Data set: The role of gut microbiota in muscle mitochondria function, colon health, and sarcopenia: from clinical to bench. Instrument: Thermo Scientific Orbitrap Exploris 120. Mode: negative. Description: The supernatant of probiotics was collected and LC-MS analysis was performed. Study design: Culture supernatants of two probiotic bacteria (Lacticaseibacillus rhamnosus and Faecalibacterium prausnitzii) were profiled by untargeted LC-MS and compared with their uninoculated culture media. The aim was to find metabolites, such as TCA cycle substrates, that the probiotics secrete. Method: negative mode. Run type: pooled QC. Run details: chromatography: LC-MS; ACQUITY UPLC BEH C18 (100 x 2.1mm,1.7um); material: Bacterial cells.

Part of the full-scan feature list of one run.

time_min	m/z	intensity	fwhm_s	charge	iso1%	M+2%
2.14	685.3	1.4e5	5	-	-	-
2.14	472.2	1.1e5	9	-	-	-
2.14	608.3	9.5e4	3	-	-	-
2.14	642.3	9.4e4	3	-	-	-
2.14	758.4	9.3e4	3	-	-	-
2.15	634.3	2.0e6	3	1	39	8
2.15	413.2	3.6e5	9	-	-	-
2.15	693.4	1.7e5	3	-	-	-
2.15	612.3	1.5e5	4	-	-	-
2.15	771.4	1.3e5	3	-	-	-
2.16	249.1	5.6e5	5	-	-	-
2.16	272.2	4.6e5	3	-	-	-
2.16	396.2	1.9e5	3	-	-	-
2.16	333.1	1.8e5	2	-	-	-
2.16	539.3	1.8e5	4	-	-	-
2.16	350.2	1.7e5	4	-	-	-
2.16	204.1	1.4e5	3	-	-	-
2.17	311.1	8.0e5	4	-	-	-
2.17	171.1	2.6e5	3	-	-	-
2.17	357.1	1.9e5	4	-	-	-
2.17	380.2	1.9e5	6	-	-	-
2.18	362.2	6.2e5	7	-	-	-
2.18	543.2	4.7e5	3	-	-	-
2.18	621.3	3.5e5	4	-	-	-
2.18	390.1	3.2e5	2	-	-	-
2.18	315.2	3.0e5	6	-	-	-
2.18	459.2	2.5e5	3	-	-	-
2.19	227.1	1.1e6	3	-	-	-
2.19	438.2	1.1e6	3	-	-	-
2.19	541.2	7.5e5	4	-	-	-
2.19	363.1	5.8e5	2	-	-	-
2.19	606.3	5.4e5	4	1	38	-
2.19	573.2	4.5e5	3	-	-	-
2.19	119.0	3.9e5	7	-	-	-
2.19	385.2	3.6e5	3	-	-	-
2.19	387.1	3.3e5	4	-	-	-
2.19	594.3	3.2e5	3	-	-	-
2.19	312.1	3.0e5	5	-	-	-
2.19	370.2	2.3e5	3	-	-	-
2.19	640.3	1.9e5	5	-	-	-
2.19	655.4	1.8e5	2	-	-	-
2.19	600.3	1.6e5	5	-	-	-
2.21	318.1	1.4e6	3	-	-	-
2.21	252.1	5.0e5	3	-	-	-
2.21	568.3	4.3e5	4	-	-	-
2.21	257.1	2.7e5	3	-	-	-
2.22	314.2	1.7e6	7	-	-	-
2.22	193.1	1.7e6	3	-	-	-
2.22	378.2	1.2e6	3	-	-	-
2.22	681.4	1.2e6	2	-	-	-
2.22	439.2	9.2e5	5	-	-	-
2.22	178.0	7.0e5	4	-	-	-
2.22	430.2	5.4e5	3	-	-	-
2.22	530.3	2.2e5	3	-	-	-
2.24	358.1	1.0e6	4	-	-	-
2.24	334.2	5.8e5	13	-	-	-
2.24	366.2	2.6e5	6	-	-	-
2.25	371.0	3.2e5	4	-	-	-
2.26	71.0	2.4e6	7	-	-	-
2.26	179.1	1.3e6	7	-	-	-
2.26	451.2	2.6e5	5	-	-	-
2.27	731.4	2.6e6	2	-	-	-
2.27	222.1	2.3e6	3	-	-	-
2.27	471.3	1.7e6	3	-	-	-
2.27	404.2	1.7e6	5	-	-	-
2.27	207.1	9.9e5	3	-	-	-
2.27	550.4	7.1e5	13	-	-	-
2.27	269.1	5.7e5	8	-	-	-
2.27	429.3	5.3e5	8	-	-	-
2.27	445.2	2.7e5	5	-	-	-
2.28	745.4	2.3e6	3	1	41	-
2.28	528.3	1.0e6	3	-	-	-
2.28	405.2	9.1e5	7	-	-	-
2.28	428.2	6.0e5	5	-	-	-
2.28	449.2	5.6e5	2	-	-	-
2.28	521.3	4.8e5	3	-	-	-
2.28	522.3	3.1e5	3	-	-	-
2.29	150.0	1.9e6	3	-	-	-
2.29	184.1	1.6e6	4	-	-	-
2.29	304.1	6.2e5	3	-	-	-
2.30	111.0	2.4e6	3	-	-	-
2.30	556.2	1.7e6	3	-	-	-
2.30	161.0	1.4e6	7	-	-	-
2.30	298.1	1.3e6	3	-	-	-
2.30	397.1	9.7e5	3	-	-	-
2.30	540.3	8.3e5	3	-	-	-
2.30	507.2	6.0e5	2	-	-	-
2.30	218.1	1.9e5	3	-	-	-
2.32	151.0	7.4e5	4	-	-	-
2.32	174.1	7.0e5	3	-	-	-
2.32	171.0	3.8e5	3	-	-	-
2.32	257.1	2.2e5	3	-	-	-
2.33	455.3	8.6e5	3	-	-	-
2.33	160.1	7.0e5	5	-	-	-
2.33	508.3	6.6e5	4	-	-	-
2.33	335.9	5.6e5	3	-	-	-
2.33	183.1	2.9e5	6	-	-	-
2.33	273.0	2.7e5	3	-	-	-
2.33	444.2	2.0e5	4	-	-	-
2.34	431.2	1.3e6	4	1	24	-
